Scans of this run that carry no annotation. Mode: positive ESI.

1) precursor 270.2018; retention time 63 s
strong (>30%): 211.158 183.163
medium (5-30%): 212.163 98.082 141.122 166.139 138.149
weak (<5%): 253.179 113.130

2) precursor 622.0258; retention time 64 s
strong (>30%): 622.028
medium (5-30%): 540.007 477.993 393.975 558.015
weak (<5%): 351.965 475.994 455.990 331.959 413.980 287.955 269.949 373.972 289.955

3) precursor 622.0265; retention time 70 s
strong (>30%): 622.030
medium (5-30%): 540.007 477.993 558.018
weak (<5%): 393.975 455.993 413.979 331.961 475.996 541.013 292.928 351.965 309.958 287.957

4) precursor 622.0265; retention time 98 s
strong (>30%): 622.029
medium (5-30%): 540.009 477.992
weak (<5%): 393.975 558.016 476.000 413.983 415.979 455.991 331.959 351.970 541.006 274.943 289.948

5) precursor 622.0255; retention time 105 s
strong (>30%): 622.030
medium (5-30%): 540.007 477.990 558.017
weak (<5%): 475.997 393.974 331.963 351.969 269.945 415.978 413.979 455.990 290.938 541.010

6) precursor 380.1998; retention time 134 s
strong (>30%): 272.146 315.186
medium (5-30%): 375.187 255.121 183.140 200.165 227.127 213.102 273.151 130.071 316.183 112.108 212.117 256.132

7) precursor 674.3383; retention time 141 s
strong (>30%): 244.142
medium (5-30%): 233.143 245.145 147.095 261.138 227.115 268.175 407.196
weak (<5%): 504.249

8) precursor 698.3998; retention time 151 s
strong (>30%): 312.202 217.133 318.176 211.158 183.164
medium (5-30%): 528.306 268.176 294.193 313.204 383.235 218.135 529.311 171.125 510.291

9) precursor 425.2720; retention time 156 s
strong (>30%): 211.158 212.161 136.096 169.150
medium (5-30%): 183.165 197.144 242.166 215.153 181.112 243.151 312.200 116.092 119.071 244.170

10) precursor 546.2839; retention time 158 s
strong (>30%): 233.143 261.137
medium (5-30%): 279.144 234.144 136.096 262.138 143.135 116.092 171.102 376.192 268.174
weak (<5%): 120.103

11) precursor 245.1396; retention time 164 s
strong (>30%): 154.092 120.102
medium (5-30%): 153.085 172.128 103.077 98.081 155.096 217.147 121.105 245.139 125.091 126.095
weak (<5%): 170.111 137.092

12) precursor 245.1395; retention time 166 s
strong (>30%): 154.092 120.102
medium (5-30%): 153.084 172.128 103.077 98.082 217.146 155.094 121.106 245.140 126.096
weak (<5%): 112.048 91.076 159.112

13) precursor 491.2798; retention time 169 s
strong (>30%): 229.168 245.141 263.150 136.095
medium (5-30%): 235.156 233.143 211.158 230.172 183.166 120.103 279.145 261.136 246.142 201.136

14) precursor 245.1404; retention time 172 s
strong (>30%): 120.102 154.092
medium (5-30%): 98.082 103.077 155.097 153.083 245.140 172.128 121.106 217.148 126.099
weak (<5%): 112.048 137.090 125.090

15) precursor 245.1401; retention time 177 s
strong (>30%): 154.092 120.102
medium (5-30%): 172.130 103.078 217.147 155.097 245.141 98.080 153.086 137.090
weak (<5%): 121.107

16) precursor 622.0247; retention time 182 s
strong (>30%): 622.030
medium (5-30%): 540.009 477.991 558.020 475.996
weak (<5%): 393.977 455.994 415.976 171.095 289.955 413.977 351.965 287.956 331.964

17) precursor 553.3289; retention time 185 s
strong (>30%): 326.216 229.169
medium (5-30%): 200.155 327.218 230.171 228.147
weak (<5%): 155.131 195.127 141.120 183.131 201.156

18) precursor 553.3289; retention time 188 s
strong (>30%): 326.215 229.168
medium (5-30%): 200.154 327.218 230.170 263.150 228.146 360.200
weak (<5%): 183.134 195.130 247.127

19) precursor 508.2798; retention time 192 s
strong (>30%): 229.168 244.179 136.095 337.232
medium (5-30%): 155.099 217.147 183.164 230.170 233.141 365.226 252.147 120.102 390.189 147.131

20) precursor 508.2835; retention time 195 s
strong (>30%): 244.178 337.230 229.166 136.094 155.099 217.147 365.225 183.165 252.146
medium (5-30%): 240.182 233.143 120.102 261.134 338.235

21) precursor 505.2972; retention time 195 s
strong (>30%): 244.177 337.232 136.094 229.165 217.146 155.099 183.163 365.225 120.100
medium (5-30%): 252.145 226.162 261.133 240.181 233.143

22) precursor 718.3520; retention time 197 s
strong (>30%): 341.192 244.143
medium (5-30%): 342.195 231.129 245.142 203.137 147.096 120.103
weak (<5%): 155.133 488.254 217.147 404.169

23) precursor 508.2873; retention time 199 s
strong (>30%): 244.178 337.231 217.148 365.226 155.100 136.095 252.146 183.167
medium (5-30%): 233.142 120.102 338.236 261.137 240.183 226.168

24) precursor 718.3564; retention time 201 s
strong (>30%): 341.190 244.142
medium (5-30%): 342.194 245.142 231.128 203.137 120.101 488.255 404.179
weak (<5%): 187.125 263.149 171.092 217.147 147.094

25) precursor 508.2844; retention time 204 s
strong (>30%): 337.230 244.178 217.147 365.224 155.099 136.095 252.146 183.164 233.139
medium (5-30%): 245.147 120.101 261.138 240.182 226.168

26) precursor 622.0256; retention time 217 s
strong (>30%): 622.029
medium (5-30%): 540.007 477.992 558.017
weak (<5%): 455.992 393.976 475.996 318.176 171.094 331.963 120.102 289.954 413.974 415.974

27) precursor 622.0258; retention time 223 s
strong (>30%): 622.030
medium (5-30%): 540.009 477.990 120.102 558.021 449.241 318.173 171.092
weak (<5%): 233.175 475.996 279.180 189.101 393.976 455.992

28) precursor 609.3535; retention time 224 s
strong (>30%): 351.211 266.126
medium (5-30%): 352.212 379.202 183.165 267.129
weak (<5%): 380.206 263.149 238.131 183.092

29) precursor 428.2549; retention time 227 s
strong (>30%): 298.187 263.151 199.124 397.249 197.143 296.207 169.150 280.177 171.131
medium (5-30%): 299.189 369.258 264.153 379.239 398.253

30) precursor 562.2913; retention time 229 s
strong (>30%): 263.150 120.102
medium (5-30%): 226.168 326.179 217.146 536.284 169.149 264.155 373.227 129.122 389.225 197.143 518.274 245.143

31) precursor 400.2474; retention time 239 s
strong (>30%): 214.144 169.125 197.118
medium (5-30%): 155.099 311.191 112.109 217.146 142.118 249.114 294.162 127.105 157.127 140.102 186.152

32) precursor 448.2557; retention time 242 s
strong (>30%): 430.261 214.145 169.126 413.235
medium (5-30%): 197.117 431.268 311.189 155.099 112.107 441.225 142.116 120.103 127.106 217.146

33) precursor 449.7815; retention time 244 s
strong (>30%): 430.261 431.263 214.143 413.234
medium (5-30%): 169.126 197.118 441.224 112.108 311.192 183.164 142.116 157.126 155.100 217.148

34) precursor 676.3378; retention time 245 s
strong (>30%): 263.151
medium (5-30%): 226.168 264.154 376.175 217.146 120.101 169.150 389.223 326.175 245.139 129.121 201.120 209.105 181.115

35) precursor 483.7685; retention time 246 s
strong (>30%): 263.151 197.143 296.207 169.150 395.269 360.199
medium (5-30%): 310.150 409.213 381.218 264.150 292.140 393.259 297.210 367.277

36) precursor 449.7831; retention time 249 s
strong (>30%): 430.260
medium (5-30%): 413.234 214.144 431.262 169.126 197.119 441.226 112.109 183.164 311.191 142.114 217.147 157.125 231.182

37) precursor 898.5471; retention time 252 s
strong (>30%): 898.556
medium (5-30%): 197.119 211.156 413.233 183.163 169.123 430.258 112.108 441.229 799.477 881.527 231.183 214.144 245.139

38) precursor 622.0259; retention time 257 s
strong (>30%): 622.030
medium (5-30%): 540.008 477.987 393.970
weak (<5%): 558.021 475.995 455.988 331.962 413.982 351.969 415.982 289.953 478.977 311.954

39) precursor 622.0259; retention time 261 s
strong (>30%): 622.030
medium (5-30%): 540.008 477.991 393.976
weak (<5%): 413.982 558.022 475.994 331.964 455.992 415.979 541.008 351.975 126.014 289.953

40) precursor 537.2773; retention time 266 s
strong (>30%): 263.150 226.168 129.122
medium (5-30%): 217.150 136.095 169.151 240.148 245.140 389.207 326.177 120.103 181.144 376.172 197.142

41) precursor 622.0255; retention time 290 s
strong (>30%): 622.031
medium (5-30%): 540.009 477.991 558.019 393.977
weak (<5%): 331.963 475.999 455.996 413.981 289.953 247.950 351.972 541.009 415.980

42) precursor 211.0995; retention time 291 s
strong (>30%): 169.093 193.092 211.100
medium (5-30%): 167.077 115.076 194.094 170.096 140.069 168.086 192.083 185.086 166.079
weak (<5%): 142.082

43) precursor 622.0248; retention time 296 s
strong (>30%): 622.032
medium (5-30%): 540.009 477.995
weak (<5%): 558.018 475.997 455.995 393.973 126.011 415.975 290.938 331.963 413.986 541.012 289.950

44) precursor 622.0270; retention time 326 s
strong (>30%): 622.031
medium (5-30%): 540.007 558.018 477.992
weak (<5%): 475.996 393.978 413.984 331.961 455.990 415.973 351.967 287.954 291.953 269.949

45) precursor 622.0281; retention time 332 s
strong (>30%): 622.032
medium (5-30%): 540.011 558.020 477.994
weak (<5%): 331.967 393.983 476.001 455.990 415.976 289.950 541.014 413.983 351.968 287.957

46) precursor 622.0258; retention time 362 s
strong (>30%): 622.030
medium (5-30%): 540.010 475.996 477.992 558.020
weak (<5%): 393.975 331.963 455.991 247.945 269.949 415.976 413.987 267.957 289.957

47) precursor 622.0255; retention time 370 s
strong (>30%): 622.029
medium (5-30%): 540.007 477.994 558.017 393.979 475.992 455.990
weak (<5%): 415.977 413.976 287.958 289.955 331.960 246.932 351.964

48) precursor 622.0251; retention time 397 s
strong (>30%): 622.030
medium (5-30%): 540.007 477.994
weak (<5%): 558.017 393.976 455.987 289.953 415.975 475.999 331.964 541.007 287.956 413.982 290.941

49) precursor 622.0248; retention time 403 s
strong (>30%): 622.031
medium (5-30%): 540.008 558.019 477.993 393.975
weak (<5%): 413.981 455.991 415.974 475.998 289.953 269.951 331.962 267.955 541.007

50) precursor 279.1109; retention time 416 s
strong (>30%): 178.094 167.102 195.096 177.086 223.088 152.079 165.086
medium (5-30%): 179.100 194.088 205.086 166.092 168.104 176.079 196.099

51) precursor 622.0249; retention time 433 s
strong (>30%): 622.030
medium (5-30%): 540.008 477.992 558.022
weak (<5%): 393.977 331.965 475.995 413.980 415.980 455.990 289.956 291.948 541.008 290.942

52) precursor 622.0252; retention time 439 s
strong (>30%): 622.029
medium (5-30%): 540.006 477.988 413.980 475.997 558.018
weak (<5%): 393.975 455.990 415.980 331.967 333.963 290.935 351.965 329.962

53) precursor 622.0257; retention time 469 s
strong (>30%): 622.029
medium (5-30%): 540.008 477.989 393.976 558.015
weak (<5%): 455.992 331.960 413.981 475.995 351.974 287.956 415.980 247.947 541.009

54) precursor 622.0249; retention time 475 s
strong (>30%): 622.027
medium (5-30%): 540.007 393.976 477.991 558.016
weak (<5%): 475.991 455.990 413.978 331.963 269.955 415.980 287.960 291.940 247.944

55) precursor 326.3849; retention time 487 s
strong (>30%): 326.386
medium (5-30%): 186.236

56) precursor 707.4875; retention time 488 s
strong (>30%): 707.492
medium (5-30%): 563.508 564.506 537.491 535.472 565.502 299.265

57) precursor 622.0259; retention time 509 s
strong (>30%): 622.029
medium (5-30%): 540.006 477.992 558.017 475.995
weak (<5%): 351.967 393.972 331.962 455.991 413.983 289.951 415.975 269.948 349.967

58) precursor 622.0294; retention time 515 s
strong (>30%): 622.031
medium (5-30%): 540.009 393.977 331.966 477.993 558.018
weak (<5%): 455.989 415.975 475.995 541.007 329.967 287.953

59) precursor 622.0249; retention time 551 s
strong (>30%): 622.029
medium (5-30%): 540.008 475.994 393.979
weak (<5%): 477.991 558.024 413.982 455.991 331.958 351.972 415.981 329.969 289.956

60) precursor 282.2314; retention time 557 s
strong (>30%): 282.231 134.116
medium (5-30%): 211.148 210.142
weak (<5%): 135.118 212.151 106.086

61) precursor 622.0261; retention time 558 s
strong (>30%): 622.028
medium (5-30%): 540.006 477.994 393.978 558.020
weak (<5%): 475.988 455.986 269.949 413.986

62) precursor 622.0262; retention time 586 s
strong (>30%): 622.027
medium (5-30%): 540.007 393.974 477.989 558.013
weak (<5%): 475.994 415.972 455.995 351.962 331.964 413.979

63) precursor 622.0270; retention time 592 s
strong (>30%): 622.027
medium (5-30%): 540.006 477.989 558.021
weak (<5%): 393.975 331.962 475.994 289.956 455.993 413.980 329.971 165.132

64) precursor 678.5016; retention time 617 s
strong (>30%): 537.488 538.492 535.471
medium (5-30%): 268.274 536.477 239.247 539.492 299.269
weak (<5%): 237.237 137.153 282.291

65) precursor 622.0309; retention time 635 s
strong (>30%): 622.028
medium (5-30%): 540.006 558.019 393.976
weak (<5%): 289.957 455.988 477.992 541.007 331.963 475.995 413.983 351.970 269.946 415.972

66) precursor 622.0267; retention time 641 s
strong (>30%): 622.029
medium (5-30%): 540.007 477.990 393.977 558.014
weak (<5%): 331.964 541.001 475.999 415.978 455.993 290.938 413.982 287.957

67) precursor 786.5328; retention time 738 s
strong (>30%): 124.108 551.329 495.268
medium (5-30%): 607.392 123.112 439.207 608.397 125.105 496.270 552.331 663.456
weak (<5%): 122.117 664.451

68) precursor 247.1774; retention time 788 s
strong (>30%): 124.107 148.104
medium (5-30%): 107.080 165.130 125.110 149.103

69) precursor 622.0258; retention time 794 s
strong (>30%): 622.030
medium (5-30%): 540.007 477.990 393.977 558.020 476.000
weak (<5%): 413.988 351.971 415.980 541.006 331.963 455.991 289.953 353.960

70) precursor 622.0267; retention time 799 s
strong (>30%): 622.027
medium (5-30%): 540.006 477.988
weak (<5%): 393.974 558.017 475.996 455.987 331.964 415.978 413.979 351.968 541.004 289.955 245.948

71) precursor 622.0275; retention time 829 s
strong (>30%): 622.029
medium (5-30%): 540.006 477.990
weak (<5%): 393.978 475.993 558.018 455.992 415.977 331.963 413.976 289.955 290.938 287.956 352.948

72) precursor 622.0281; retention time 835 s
strong (>30%): 622.029
medium (5-30%): 540.005 477.991
weak (<5%): 558.017 393.975 475.995 455.987 331.963 351.968 541.007 413.981 415.978 269.946 289.952

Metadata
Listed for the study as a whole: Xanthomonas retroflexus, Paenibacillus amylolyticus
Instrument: microTOF LC
Medium: 50% tryptic soy agar
Time: 48 h
Extract: pooled methanol, butanol and ethyl acetate
Study: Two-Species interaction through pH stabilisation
